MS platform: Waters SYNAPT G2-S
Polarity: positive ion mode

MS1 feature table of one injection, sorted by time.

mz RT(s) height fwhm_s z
156.077 568 5.6e2 25 -
980.285 568 4.9e2 5 -
433.166 568 7.4e2 11 -
598.322 568 4.9e2 4 -
277.118 568 8.4e2 8 -
434.195 568 8.1e2 5 -
909.254 568 7.9e2 7 -
260.096 568 6.6e2 5 -
556.395 568 5.7e2 7 -
523.242 568 5.0e2 9 -
401.142 568 4.7e2 21 -
604.280 568 4.5e2 10 -
110.072 568 8.2e2 6 -
560.243 568 5.9e2 8 -
592.248 568 5.3e2 17 -
189.091 568 5.3e2 8 -
345.089 568 4.5e2 13 -
718.347 568 4.9e2 8 -
1057.290 568 4.6e2 13 -
396.196 568 4.6e2 16 -
292.120 568 4.5e2 11 -
230.247 571 5.9e2 8 -
341.182 571 5.7e2 31 -
312.154 571 4.9e2 11 -
503.211 571 4.9e2 4 -
909.264 571 4.7e2 2 -
457.159 571 5.7e2 10 -
610.177 571 7.5e2 5 -
163.075 571 6.0e2 27 -
202.180 571 4.5e2 32 -
489.192 572 8.6e2 5 -
110.071 572 7.1e2 14 -
145.098 572 4.9e2 26 -
295.130 572 7.4e2 8 -
1056.294 572 6.4e2 10 -
254.121 572 5.6e2 10 -
620.300 572 5.4e2 18 -
630.272 573 9.2e2 5 -
493.325 573 5.0e2 4 -
324.155 573 6.8e2 6 -
378.170 573 5.3e2 4 -
701.314 574 7.0e2 5 -
473.134 574 4.9e2 11 -
261.079 574 8.6e2 3 -
581.290 574 7.9e2 13 -
374.145 574 6.7e2 8 -
283.164 574 6.1e2 6 -
410.179 574 5.1e2 13 -
485.206 575 6.9e2 16 -
528.197 575 5.5e2 3 -
794.402 575 7.8e2 8 -
290.105 575 7.6e2 10 -
983.272 575 6.4e2 11 -
412.219 575 5.9e2 11 -
328.121 575 5.8e2 10 -
541.380 575 5.1e2 7 -
189.091 575 4.8e2 4 -
251.039 575 4.7e2 15 -
507.217 575 5.1e2 5 -
375.092 575 5.1e2 3 -
433.182 575 4.8e2 6 -
517.173 575 7.6e2 9 -
400.145 575 6.3e2 3 -
294.145 575 6.1e2 13 -
745.349 575 5.7e2 4 -
503.211 575 5.7e2 11 -
723.363 575 5.4e2 5 -
767.400 575 5.2e2 9 -
836.240 575 4.9e2 8 -
436.182 575 4.7e2 5 -
598.317 576 6.2e2 15 -
246.079 576 5.8e2 4 -
297.144 577 7.7e2 12 -
501.191 578 6.0e2 4 -
560.227 578 5.3e2 5 -
155.090 578 5.8e2 28 -
471.182 578 5.5e2 4 -
418.171 578 5.2e2 5 -
574.249 578 5.2e2 7 -
752.233 578 6.3e2 12 -
386.124 578 5.6e2 5 -
271.130 578 4.5e2 5 -
489.195 579 7.4e2 2 -
329.112 579 7.1e2 12 -
557.227 579 6.8e2 32 -
626.331 579 6.1e2 17 -
697.368 579 5.0e2 11 -
275.105 579 5.0e2 16 -
604.278 579 4.5e2 13 -
173.128 579 9.0e2 4 -
517.170 579 8.6e2 7 -
909.257 579 8.0e2 13 1
762.216 579 7.1e2 13 -
166.086 579 6.7e2 9 -
581.284 579 5.4e2 3 -
981.287 579 5.0e2 7 -
508.336 579 4.9e2 6 -
330.097 579 4.9e2 7 -
433.173 579 4.7e2 4 -
520.237 579 4.6e2 6 -
483.254 580 7.2e2 13 -
480.217 580 6.6e2 8 -
371.253 580 8.8e2 6 -
511.240 580 6.5e2 16 -
631.277 580 5.8e2 11 -
608.301 580 5.8e2 47 -
254.121 580 5.7e2 10 -
836.229 581 4.5e2 7 -
572.226 581 6.8e2 6 -
303.089 581 6.0e2 14 -
556.245 581 5.9e2 4 -
303.109 581 5.6e2 6 -
723.364 581 5.2e2 8 -
590.424 581 5.2e2 39 -
403.151 581 4.6e2 9 -
576.274 582 5.5e2 13 -
544.171 582 8.1e2 4 -
599.302 582 7.9e2 11 -
276.089 582 6.8e2 9 -
983.277 582 6.7e2 9 1
415.171 584 5.8e2 6 -
507.215 585 5.9e2 29 -
271.140 585 5.5e2 2 -
435.173 586 8.4e2 5 1
361.144 586 5.5e2 6 -
454.155 586 5.5e2 14 -
297.141 586 5.2e2 4 -
453.187 586 5.0e2 2 -
554.292 586 7.8e2 7 -
670.336 586 4.7e2 2 -
227.003 586 4.5e2 10 -
397.141 587 9.0e2 12 -
104.107 587 4.9e2 7 -
341.182 588 5.6e2 8 -
297.145 588 4.5e2 12 -
303.106 588 7.5e2 4 -
338.164 588 7.2e2 4 -
767.402 588 5.3e2 9 -
480.224 588 4.7e2 4 -
560.238 588 7.2e2 10 -
512.367 588 6.6e2 6 -
610.187 588 6.2e2 3 -
431.162 588 5.5e2 17 -
579.274 588 4.7e2 24 -
471.182 589 9.2e2 2 -
462.190 589 9.1e2 8 -
324.143 589 8.0e2 3 -
576.268 589 6.7e2 4 -
189.091 589 5.0e2 8 -
135.081 590 6.7e2 2 -
510.251 590 6.2e2 2 -
412.221 590 6.1e2 6 -
542.215 590 5.4e2 33 -
669.358 590 4.5e2 7 -
416.160 590 7.0e2 3 -
381.078 590 6.5e2 10 -
405.168 590 6.3e2 19 -
434.199 590 5.6e2 18 -
225.123 590 5.5e2 8 -
450.176 590 5.3e2 6 -
528.196 591 7.7e2 20 -
564.266 591 7.0e2 11 -
663.284 591 6.6e2 13 -
701.320 591 5.6e2 3 -
310.127 591 4.7e2 5 -
251.041 591 5.4e2 3 -
433.180 591 4.9e2 17 -
480.218 592 7.6e2 6 -
772.352 592 5.9e2 6 -
401.140 592 5.2e2 6 -
836.228 593 5.8e2 4 -
418.170 593 6.2e2 10 -
516.234 593 5.4e2 3 -
574.254 593 4.6e2 5 -
980.263 594 8.5e2 3 -
669.353 594 8.0e2 32 -
560.245 594 7.6e2 6 -
760.229 594 7.6e2 3 -
128.071 594 7.0e2 6 -
462.207 594 5.7e2 14 -
557.231 594 5.7e2 5 1
588.207 594 5.6e2 51 -
243.133 594 5.4e2 3 -
434.200 594 4.8e2 5 -
170.977 594 4.8e2 15 -
381.171 594 4.7e2 4 -
445.176 594 5.9e2 6 -
486.192 594 5.7e2 9 -
452.210 594 7.2e2 8 -
338.143 594 6.7e2 12 -
163.042 594 5.4e2 12 -
316.122 594 4.7e2 4 -
362.368 595 8.6e2 30 -
517.175 595 7.5e2 8 -
159.077 595 6.9e2 12 -
647.300 596 5.7e2 6 -
572.233 596 8.0e2 25 1
303.089 596 7.6e2 13 -
599.235 596 6.7e2 2 -
494.230 596 5.6e2 2 -
